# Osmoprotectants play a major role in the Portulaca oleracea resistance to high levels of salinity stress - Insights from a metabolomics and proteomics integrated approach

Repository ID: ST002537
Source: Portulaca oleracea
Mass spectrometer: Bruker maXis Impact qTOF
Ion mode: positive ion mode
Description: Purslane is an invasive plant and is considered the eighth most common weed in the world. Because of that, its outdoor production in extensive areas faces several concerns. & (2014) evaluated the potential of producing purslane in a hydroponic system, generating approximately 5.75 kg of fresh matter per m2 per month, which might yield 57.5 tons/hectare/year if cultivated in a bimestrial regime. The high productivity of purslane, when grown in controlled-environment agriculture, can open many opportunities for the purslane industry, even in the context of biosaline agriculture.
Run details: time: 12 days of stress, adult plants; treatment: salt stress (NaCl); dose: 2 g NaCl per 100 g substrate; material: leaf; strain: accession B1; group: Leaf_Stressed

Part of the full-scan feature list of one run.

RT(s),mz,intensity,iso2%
935,788.596,9.2e2,-
935,804.581,8.8e2,-
935,703.583,1.1e3,-
935,836.277,1.1e3,-
935,781.062,8.6e2,-
936,345.134,1.5e3,-
936,458.263,8.9e2,-
936,308.195,8.9e2,-
936,300.897,8.5e2,-
936,470.336,8.5e2,-
936,801.751,8.9e2,-
937,682.654,1.6e3,-
937,1057.808,1.0e3,-
938,953.796,9.1e2,-
939,1042.835,1.3e3,-
939,816.657,1.2e3,-
939,865.639,1.0e3,-
939,1038.882,1.5e3,-
939,641.590,1.2e3,-
939,679.546,1.2e3,-
940,659.620,2.1e3,-
940,795.730,1.3e3,-
940,680.484,8.3e2,-
940,841.673,1.3e3,-
940,758.887,1.1e3,-
941,700.845,1.0e3,-
941,538.449,9.3e2,-
941,778.572,8.7e2,-
942,797.799,2.0e3,-
942,796.795,1.9e3,-
942,587.360,8.2e2,-
942,549.563,1.1e3,-
943,821.749,1.6e3,-
943,739.542,9.4e2,-
943,809.747,9.0e2,-
943,898.781,2.1e3,-
943,817.725,1.2e3,-
943,664.468,1.1e3,-
943,751.540,1.0e3,-
944,818.728,1.1e3,-
